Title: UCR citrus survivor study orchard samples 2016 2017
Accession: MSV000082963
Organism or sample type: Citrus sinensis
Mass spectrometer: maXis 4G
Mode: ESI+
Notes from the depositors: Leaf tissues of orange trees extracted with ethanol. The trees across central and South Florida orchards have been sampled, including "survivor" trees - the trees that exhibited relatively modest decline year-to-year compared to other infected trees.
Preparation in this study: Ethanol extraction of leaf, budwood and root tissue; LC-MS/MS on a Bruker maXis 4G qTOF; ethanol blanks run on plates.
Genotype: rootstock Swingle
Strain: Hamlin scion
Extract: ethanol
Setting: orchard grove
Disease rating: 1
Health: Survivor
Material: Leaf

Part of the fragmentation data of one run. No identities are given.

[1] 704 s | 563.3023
{"productMz": [110.1096, 122.1604, 162.9088, 310.3124, 435.2461, 458.3012, 492.5335, 523.6447, 534.2670, 535.2997, 555.5394, 560.3137, 561.4093, 563.2965], "height": [992, 1145, 992, 1832, 1030, 1527, 1260, 1603, 1221, 1450, 1603, 1183, 1069, 10000]}

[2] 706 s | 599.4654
{"productMz": [81.0713, 109.1031, 121.1026, 173.1386, 199.1379, 219.1807, 321.2481, 323.2606, 333.2410, 335.2600, 339.2546, 468.2721, 496.0655, 599.4702], "height": [925, 997, 623, 676, 605, 747, 2739, 961, 1228, 1921, 641, 659, 712, 10000]}

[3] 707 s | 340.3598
{"productMz": [165.1634, 193.2234, 217.9763, 247.2432, 277.9299, 282.2840, 292.8466, 299.3517, 310.8448, 338.1101, 338.1507, 338.2284, 338.3406, 340.3596], "height": [778, 926, 741, 1037, 926, 963, 963, 704, 1407, 1593, 704, 778, 1926, 10000]}

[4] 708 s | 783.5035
{"productMz": [89.0575, 184.0737, 224.1567, 331.2650, 387.2860, 473.7815, 519.0890, 519.2927, 520.3030, 566.1129, 582.4561, 643.5489, 653.4844, 783.5014], "height": [968, 2668, 997, 939, 850, 850, 821, 1378, 1056, 997, 880, 1056, 792, 10000]}

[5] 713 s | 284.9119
{"productMz": [210.8958, 212.8767, 228.8954, 230.8774, 233.8960, 235.8960, 243.8819, 246.9091, 261.8943, 263.8609, 277.9136, 279.9072, 281.8992, 283.2837], "height": [1552, 1919, 3347, 1428, 1346, 1877, 3918, 1877, 10000, 1183, 1183, 4448, 2449, 1224]}

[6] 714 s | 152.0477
{"productMz": [89.0030, 92.8939, 98.0090, 112.0724, 121.0586, 133.1097, 135.0669, 152.0485], "height": [1065, 880, 787, 1204, 1157, 1852, 1436, 10000]}

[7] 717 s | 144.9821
{"productMz": [117.9792, 119.9719, 121.9659, 123.9510, 131.9654, 144.9831], "height": [949, 529, 10000, 402, 1497, 7134]}

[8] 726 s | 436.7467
{"productMz": [79.0511, 95.0852, 121.1028, 144.9968, 194.9828, 205.0180, 216.0409, 261.2240, 286.1229, 287.1225, 335.1530, 416.2296, 416.7346, 417.2301], "height": [3484, 2607, 3428, 1757, 1671, 1785, 1671, 3201, 10000, 5664, 4617, 5947, 2068, 1729]}

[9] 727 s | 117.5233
{"productMz": [85.0408], "height": [10000]}

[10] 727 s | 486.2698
{"productMz": [91.0391, 225.0409, 229.0366, 310.0992, 311.0413, 313.2732, 323.1064, 335.1581, 336.1579, 337.1652, 358.1476, 359.1449, 381.3473, 486.2690], "height": [3782, 2043, 2478, 3870, 1913, 5176, 2435, 5000, 4043, 1870, 10000, 3999, 1870, 4871]}

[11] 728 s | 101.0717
{"productMz": [88.0228, 88.9972, 98.0066, 99.0064, 101.0724], "height": [760, 1567, 1021, 546, 10000]}

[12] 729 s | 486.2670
{"productMz": [91.0401, 188.9701, 239.2361, 310.1009, 311.0985, 313.2778, 323.1050, 335.1481, 335.2613, 337.1488, 358.1474, 359.1467, 475.2204, 486.2722], "height": [3281, 2438, 2375, 10000, 4438, 2375, 3313, 3813, 2031, 3718, 7939, 6748, 2250, 5405]}

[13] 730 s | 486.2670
{"productMz": [91.0385, 101.0255, 190.9630, 225.0446, 287.1231, 310.0985, 311.0974, 313.2757, 323.1176, 335.1596, 358.1470, 358.6543, 359.1483, 486.2678], "height": [1219, 2161, 1329, 1884, 1219, 3379, 2216, 1855, 2106, 3074, 10000, 2908, 3850, 3242]}

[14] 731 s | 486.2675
{"productMz": [135.1206, 171.0335, 184.9885, 189.0058, 203.0563, 310.0804, 310.1023, 311.1016, 313.2745, 323.1062, 357.1607, 358.1451, 358.6546, 359.1411], "height": [2018, 1881, 2385, 1926, 2477, 2111, 2615, 2844, 5688, 1973, 2751, 10000, 3257, 2385]}

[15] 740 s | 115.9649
{"productMz": [92.9463, 115.9638], "height": [2725, 10000]}

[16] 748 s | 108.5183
{"productMz": [97.0133, 98.0115, 98.9521], "height": [8965, 10000, 5171]}

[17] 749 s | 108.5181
{"productMz": [96.0079, 96.9169], "height": [9545, 10000]}

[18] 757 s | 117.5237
{"productMz": [76.9338, 94.9422, 100.9582], "height": [7242, 9308, 10000]}

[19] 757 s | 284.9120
{"productMz": [187.0901, 210.8811, 220.8880, 228.8971, 233.9019, 239.8847, 246.9096, 251.9111, 261.8647, 261.8971, 262.9024, 263.8908, 279.9033, 283.1559], "height": [1250, 2098, 1428, 3035, 3169, 1741, 2188, 1920, 1250, 10000, 3169, 1428, 5356, 1697]}

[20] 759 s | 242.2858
{"productMz": [85.1018, 133.9752, 159.0830, 164.1051, 179.9759, 189.0544, 196.0182, 202.1101, 210.8845, 227.1585, 228.8936, 233.8934, 239.8782, 242.2865], "height": [1322, 909, 1281, 1157, 950, 1074, 1033, 1116, 1528, 868, 950, 1322, 1033, 10000]}

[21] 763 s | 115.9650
{"productMz": [74.9376, 97.9881, 98.9967, 115.9653], "height": [1346, 769, 522, 10000]}

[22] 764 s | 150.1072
{"productMz": [80.9459, 110.0709, 123.0924, 132.1040, 141.0663, 150.1039], "height": [1639, 1529, 1366, 1092, 984, 10000]}

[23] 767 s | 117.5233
{"productMz": [75.9254, 94.9440, 114.9595], "height": [6591, 10000, 5911]}

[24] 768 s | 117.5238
{"productMz": [76.9328], "height": [10000]}

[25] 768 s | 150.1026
{"productMz": [82.9424, 109.0444, 110.0606, 134.0698], "height": [8377, 10000, 7566, 4594]}

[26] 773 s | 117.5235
{"productMz": [76.9355, 94.9457, 98.9566, 115.9533], "height": [6560, 6560, 7188, 10000]}

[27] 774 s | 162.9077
{"productMz": [107.0562, 117.9813, 118.9681, 132.0848, 135.0937, 141.0589, 146.0649, 147.0849, 162.9065], "height": [901, 1847, 1487, 1351, 1261, 901, 901, 811, 10000]}

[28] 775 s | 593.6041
{"productMz": [81.0690, 132.9907, 190.8969, 309.3258, 310.3139, 311.3144, 313.2785, 327.3373, 328.3267, 335.2551, 355.3781, 362.8254, 591.3822, 593.5992], "height": [355, 392, 501, 2058, 10000, 1630, 374, 2642, 938, 437, 437, 382, 501, 8916]}

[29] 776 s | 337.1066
{"productMz": [115.9616, 142.9796, 190.8977, 201.1609, 235.1269, 251.1737, 294.1132, 298.8297, 311.8826, 321.9768, 331.8687, 335.1036, 335.1241, 337.1034], "height": [740, 1061, 804, 836, 707, 933, 900, 868, 1061, 740, 740, 771, 900, 10000]}

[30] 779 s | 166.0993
{"productMz": [84.9593, 97.0669, 101.0694, 123.0650, 123.1189, 124.0862, 125.0709, 125.0879, 148.0500, 150.0612, 166.1003], "height": [546, 620, 571, 943, 571, 1141, 1092, 1191, 422, 422, 10000]}

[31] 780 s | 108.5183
{"productMz": [90.5085, 99.5171, 108.5155], "height": [10000, 8375, 6214]}

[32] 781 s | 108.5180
{"productMz": [98.0122, 98.5100, 99.5142, 108.5189], "height": [4263, 4263, 4558, 10000]}

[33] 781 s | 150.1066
{"productMz": [80.9490, 82.9431, 91.0282, 107.0560, 109.0745, 111.0988, 119.0464, 123.0903, 133.0734, 150.1059], "height": [1606, 1847, 1526, 1326, 1085, 1326, 1085, 923, 964, 10000]}

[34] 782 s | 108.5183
{"productMz": [97.0022, 97.1139, 97.9368, 105.0147], "height": [10000, 6341, 8049, 7561]}

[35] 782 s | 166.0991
{"productMz": [84.0436, 119.9575, 123.0886, 124.0852, 125.0784, 126.0704, 138.0472, 150.0728, 166.1001], "height": [844, 675, 1477, 5991, 717, 1350, 801, 1224, 10000]}

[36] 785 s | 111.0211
{"productMz": [86.9441, 87.8873, 88.0037, 89.0021, 97.0099, 98.0086, 100.0144, 100.0876, 101.0084, 106.0173, 107.0123, 108.0268, 109.0192, 111.0208], "height": [521, 521, 2839, 583, 10000, 2808, 2729, 442, 473, 7285, 1309, 378, 4021, 710]}

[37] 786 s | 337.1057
{"productMz": [121.0966, 158.9633, 161.9443, 175.9664, 207.2103, 209.9024, 222.9760, 280.0680, 296.3133, 308.8729, 310.8304, 315.2812, 329.8891, 337.1078], "height": [1046, 1409, 1182, 1909, 728, 864, 864, 955, 1273, 728, 682, 818, 1136, 10000]}

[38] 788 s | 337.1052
{"productMz": [111.1164, 158.9771, 167.0793, 188.1492, 190.8939, 195.0046, 200.8628, 215.1433, 225.0462, 245.0813, 281.9006, 294.9430, 301.2872, 337.1074], "height": [946, 1396, 901, 766, 811, 1577, 1171, 1126, 1577, 946, 991, 1351, 1081, 10000]}

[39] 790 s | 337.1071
{"productMz": [79.0532, 117.9574, 151.0968, 155.9522, 162.9089, 191.0326, 226.9195, 259.0931, 268.2686, 279.1569, 290.8741, 335.2234, 335.2550, 337.1043], "height": [996, 701, 701, 1255, 1218, 922, 959, 886, 886, 1181, 812, 812, 738, 10000]}

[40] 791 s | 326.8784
{"productMz": [90.9768, 158.9662, 208.9168, 210.8840, 233.8994, 243.8878, 251.9103, 261.8983, 263.8873, 271.1040, 279.9137, 280.9111, 281.8995, 284.9116], "height": [4263, 3115, 1598, 4221, 3853, 1844, 1803, 10000, 4138, 1844, 3770, 3237, 3196, 2542]}

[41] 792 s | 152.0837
{"productMz": [110.0709, 111.0588, 123.0930, 124.0868, 133.9241, 152.0837], "height": [3405, 1594, 1304, 1811, 1883, 10000]}

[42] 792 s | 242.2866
{"productMz": [117.9442, 134.0721, 149.1347, 157.0772, 159.9937, 160.9494, 162.9098, 183.0775, 188.0652, 195.1792, 206.1982, 227.0656, 228.8923, 242.2852], "height": [1082, 858, 895, 784, 1008, 709, 1045, 784, 895, 746, 709, 858, 895, 10000]}

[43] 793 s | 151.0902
{"productMz": [83.0613, 109.0394, 109.0762, 110.0685, 124.0723, 133.0733, 135.0947, 151.0928], "height": [1611, 2148, 1007, 2617, 2148, 1074, 2685, 10000]}

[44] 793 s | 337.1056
{"productMz": [80.9511, 82.9449, 83.0500, 152.0195, 190.9070, 212.1888, 217.0854, 225.0403, 232.9051, 262.8474, 284.9092, 290.8550, 335.2020, 337.1069], "height": [906, 939, 971, 745, 1036, 712, 874, 971, 1100, 745, 1489, 679, 712, 10000]}

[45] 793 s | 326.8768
{"productMz": [90.9774, 184.8797, 228.9012, 233.9049, 234.9021, 243.8857, 261.8600, 261.8941, 262.8969, 263.8969, 279.9094, 281.8976, 284.9161, 285.9146], "height": [5278, 1959, 2312, 3015, 2362, 2764, 1959, 10000, 2312, 4221, 5024, 4624, 3167, 2111]}

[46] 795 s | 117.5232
{"productMz": [76.9318, 98.9516, 114.9553], "height": [8791, 10000, 6063]}

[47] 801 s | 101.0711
{"productMz": [99.0063, 101.0706], "height": [657, 10000]}

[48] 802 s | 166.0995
{"productMz": [80.9490, 81.0694, 83.0590, 84.0428, 107.0588, 111.0819, 122.0685, 123.0981, 123.9709, 124.0849, 125.0826, 148.0855, 149.0736, 166.0989], "height": [1222, 722, 778, 695, 722, 555, 528, 1083, 528, 2527, 583, 806, 695, 10000]}

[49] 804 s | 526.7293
{"productMz": [80.9451, 82.9475, 115.9582, 185.8922, 190.9007, 191.9073, 192.9113, 208.9114, 209.9031, 269.8615, 284.8080, 352.9354, 524.3307, 524.8346], "height": [2362, 1365, 1328, 1144, 10000, 2729, 1181, 4280, 1255, 1181, 1660, 1144, 1033, 1181]}

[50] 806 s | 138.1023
{"productMz": [80.9455, 97.0751, 110.0873, 113.9084, 116.9714, 119.9586, 135.0560, 138.1041], "height": [893, 714, 816, 485, 969, 612, 561, 10000]}

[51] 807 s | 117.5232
{"productMz": [76.9336, 94.9411, 105.0157], "height": [10000, 7002, 7002]}

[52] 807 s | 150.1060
{"productMz": [80.9491, 82.9449, 107.0504, 109.0785, 110.0844, 114.0964, 123.0952, 124.0913, 124.1375, 127.0499, 133.0761, 150.1034], "height": [827, 1575, 709, 984, 945, 1497, 1181, 1221, 433, 1102, 787, 10000]}

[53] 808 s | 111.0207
{"productMz": [88.0047, 92.1292, 96.9846, 97.0104, 98.0076, 100.0172, 101.0386, 106.0153, 107.0051, 108.9967, 109.0223, 111.0218], "height": [2781, 408, 816, 10000, 3623, 1913, 842, 4771, 638, 944, 2474, 1863]}

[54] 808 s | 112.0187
{"productMz": [88.0061, 89.0047, 90.0027, 97.0101, 98.0084, 98.1012, 99.0060, 100.0157, 101.0719, 106.0159, 109.0198, 109.9579, 110.0146, 112.0151], "height": [2925, 481, 541, 10000, 5312, 481, 1223, 1102, 601, 4329, 3547, 681, 641, 601]}

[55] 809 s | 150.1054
{"productMz": [80.9476, 82.9452, 110.0588, 126.9714, 132.0564, 150.1024], "height": [1520, 2321, 2240, 1040, 600, 10000]}

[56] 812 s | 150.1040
{"productMz": [80.9467, 88.0760, 106.0646, 110.0700, 112.9034, 118.0581, 123.0823, 130.0642, 132.0727, 132.1017, 133.0821, 136.1046, 142.0624, 150.1049], "height": [3633, 816, 898, 612, 857, 816, 1183, 1266, 653, 898, 1061, 1102, 1143, 10000]}

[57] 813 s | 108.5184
{"productMz": [107.9714, 108.0471, 108.0803, 108.5219, 108.5904], "height": [7036, 2839, 10000, 7158, 2964]}

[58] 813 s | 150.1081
{"productMz": [80.9472, 83.0605, 108.0833, 110.0609, 133.0749, 134.0721], "height": [10000, 2727, 3332, 2879, 3636, 3182]}

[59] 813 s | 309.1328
{"productMz": [80.9428, 90.9763, 142.9992, 155.1851, 158.9645, 172.0917, 174.0107, 184.8914, 240.8990, 250.2176, 266.1415, 273.1457, 299.2710, 309.1336], "height": [604, 714, 467, 494, 494, 824, 769, 1236, 659, 467, 769, 1236, 522, 10000]}

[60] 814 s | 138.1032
{"productMz": [95.0549, 98.0594, 112.0784, 121.0475, 138.1043], "height": [935, 684, 684, 684, 10000]}

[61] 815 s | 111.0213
{"productMz": [88.0047, 92.0026, 97.0107, 98.0084, 101.0160, 104.0789, 106.0156, 106.1066, 107.0149, 109.0196, 111.0202], "height": [3308, 764, 8296, 3154, 1730, 636, 10000, 356, 2798, 1832, 1171]}

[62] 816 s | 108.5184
{"productMz": [107.9663, 108.0557, 108.0804], "height": [6943, 5557, 10000]}

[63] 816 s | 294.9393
{"productMz": [90.9629, 90.9772, 135.9707, 158.9644, 175.1184, 182.0372, 184.8910, 226.0874, 226.9539, 227.1433, 238.8715, 253.9726, 255.2977, 270.9866], "height": [1556, 10000, 1510, 3867, 1604, 1273, 1510, 1415, 2971, 1132, 1226, 1132, 1698, 1321]}

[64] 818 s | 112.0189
{"productMz": [79.9965, 81.9786, 88.0056, 88.0458, 89.0036, 97.0108, 98.0089, 99.0025, 101.0103, 106.0159, 107.0131, 109.0190, 110.0199, 110.1076], "height": [721, 1070, 2339, 497, 846, 10000, 3135, 647, 721, 4204, 4180, 4429, 1766, 721]}

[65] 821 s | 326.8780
{"productMz": [90.9773, 116.9719, 158.9638, 176.9762, 185.9022, 192.8829, 210.8846, 261.8978, 262.8981, 263.8982, 269.1115, 279.9023, 281.9101, 284.9230], "height": [2354, 716, 10000, 767, 946, 767, 1177, 2710, 3147, 1458, 716, 1560, 946, 1202]}

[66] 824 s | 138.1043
{"productMz": [98.0613, 98.0827, 110.0756, 116.9747, 133.9733, 138.1036], "height": [611, 386, 611, 1865, 771, 10000]}

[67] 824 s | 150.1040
{"productMz": [80.9481, 106.0640, 108.0584, 123.0931, 124.0866, 150.1058], "height": [2119, 1313, 1653, 1144, 508, 10000]}

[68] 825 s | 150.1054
{"productMz": [80.9464, 80.9893, 107.9663, 110.0825, 124.0854, 132.0839, 136.1000, 136.1246, 150.1081], "height": [1234, 649, 682, 844, 1818, 1234, 617, 812, 10000]}

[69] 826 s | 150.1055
{"productMz": [80.9480, 109.0782, 110.0774, 121.0871, 122.0662, 123.0945, 123.9748, 131.0752, 132.0824, 135.0751, 150.1045], "height": [3252, 1025, 989, 1272, 848, 848, 883, 883, 1237, 778, 10000]}

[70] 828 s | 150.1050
{"productMz": [80.9509, 107.9676, 108.0577, 110.0705, 111.0204, 132.0661, 133.9303, 134.0570, 134.0749, 150.1032], "height": [1243, 757, 622, 676, 784, 460, 594, 838, 703, 10000]}

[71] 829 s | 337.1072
{"productMz": [90.9683, 132.9911, 142.9615, 167.9279, 170.0337, 179.0042, 190.9737, 201.9238, 252.8563, 276.9933, 294.9780, 299.1188, 335.2266, 337.1044], "height": [671, 991, 862, 799, 831, 575, 1693, 703, 511, 543, 799, 862, 607, 10000]}

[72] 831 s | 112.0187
{"productMz": [88.0075, 89.0026, 97.0106, 98.0028, 100.0132, 101.0124, 102.9582, 106.0159, 107.0145, 109.0186], "height": [2646, 2132, 10000, 1948, 1655, 993, 1985, 6688, 4778, 4154]}

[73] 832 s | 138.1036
{"productMz": [79.0253, 80.9483, 95.0612, 96.0540, 97.0745, 111.0889, 119.9439, 124.0830, 138.1041], "height": [574, 1088, 876, 876, 906, 815, 665, 755, 10000]}

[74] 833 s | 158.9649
{"productMz": [90.9766, 158.9639], "height": [10000, 2063]}

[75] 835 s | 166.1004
{"productMz": [83.0591, 85.0406, 110.0294, 116.9705, 123.0552, 124.0875, 125.0744, 126.0681, 149.0706, 166.0977], "height": [634, 1008, 605, 721, 548, 3054, 980, 461, 663, 10000]}

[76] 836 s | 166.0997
{"productMz": [80.9484, 83.0592, 106.0568, 110.1011, 121.0773, 124.0859, 125.0899, 126.0773, 139.0504, 139.0990, 142.0623, 148.0865, 166.0993], "height": [541, 721, 412, 799, 748, 3918, 1624, 387, 438, 748, 567, 3015, 10000]}

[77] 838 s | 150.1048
{"productMz": [80.9489, 82.9453, 109.0909, 110.0653, 110.0844, 111.0679, 116.9747, 125.1105, 132.0995, 150.1061], "height": [3145, 2402, 917, 1659, 1135, 829, 1179, 1833, 829, 10000]}

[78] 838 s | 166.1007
{"productMz": [82.0717, 82.9455, 123.0891, 124.0864, 125.0737, 137.0556, 139.0879, 148.0863, 166.0995], "height": [598, 519, 623, 4182, 1532, 649, 805, 623, 10000]}

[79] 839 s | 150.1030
{"productMz": [80.9481, 82.9442, 88.0746, 107.9693, 111.0185, 129.9898, 134.0686, 150.1053], "height": [4124, 1031, 807, 641, 1560, 864, 724, 10000]}

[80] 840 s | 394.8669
{"productMz": [80.9480, 90.9768, 132.9862, 158.9630, 159.9693, 169.0356, 204.9851, 226.9503, 239.0299, 284.9983, 373.9099, 393.1047, 393.1537, 393.2189], "height": [1324, 4885, 1050, 3745, 1370, 1050, 1461, 10000, 1461, 1141, 1096, 1278, 1735, 4109]}

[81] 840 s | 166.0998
{"productMz": [80.9486, 82.9440, 83.0611, 84.0575, 124.0879, 125.0798, 125.1038, 148.0863, 149.0834, 166.0985], "height": [497, 398, 3184, 547, 6641, 1642, 1045, 995, 572, 10000]}

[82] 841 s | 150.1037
{"productMz": [80.9478, 82.9493, 111.0850, 116.9756, 123.0896, 123.9747, 136.1062, 150.1054], "height": [1631, 500, 261, 326, 978, 435, 848, 10000]}

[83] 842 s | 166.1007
{"productMz": [80.9512, 82.9481, 83.0620, 108.0826, 124.0894, 125.0804, 126.0014, 126.1006, 148.0809, 149.0769, 149.1095, 158.9876, 162.0007, 166.1013], "height": [676, 676, 568, 757, 6299, 1162, 514, 892, 919, 378, 514, 486, 540, 10000]}

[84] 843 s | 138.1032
{"productMz": [80.9484, 112.0791, 115.9632, 116.9684, 120.0548, 122.0491, 123.0786, 138.1042], "height": [425, 692, 638, 745, 692, 718, 665, 10000]}

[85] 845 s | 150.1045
{"productMz": [80.9475, 82.9405, 108.0812, 110.0620, 131.0707, 133.0804, 134.0724, 150.1056], "height": [2585, 623, 592, 779, 623, 1090, 654, 10000]}

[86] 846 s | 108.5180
{"productMz": [100.0124], "height": [10000]}

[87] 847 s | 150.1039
{"productMz": [80.9486, 110.0844, 123.0902, 132.1035, 133.0662, 134.0546, 150.1039], "height": [1250, 994, 710, 426, 597, 625, 10000]}

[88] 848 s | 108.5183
{"productMz": [97.7216], "height": [10000]}

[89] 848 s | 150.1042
{"productMz": [80.9477, 82.9450, 98.0612, 107.0907, 108.0825, 124.0903, 131.0603, 132.0582, 150.1026], "height": [7266, 1714, 571, 816, 653, 694, 898, 1061, 10000]}

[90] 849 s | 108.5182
{"productMz": [107.9584, 107.9753, 108.0572, 108.0822], "height": [3611, 3889, 2222, 10000]}

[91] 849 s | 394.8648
{"productMz": [90.9777, 158.9669, 182.8692, 188.9049, 190.9039, 211.2037, 226.9517, 227.0932, 228.9585, 229.0469, 354.9785, 367.2045, 393.2125, 393.2955], "height": [8286, 1863, 1422, 1177, 1274, 1422, 10000, 1372, 1520, 1471, 2059, 1520, 8384, 2157]}
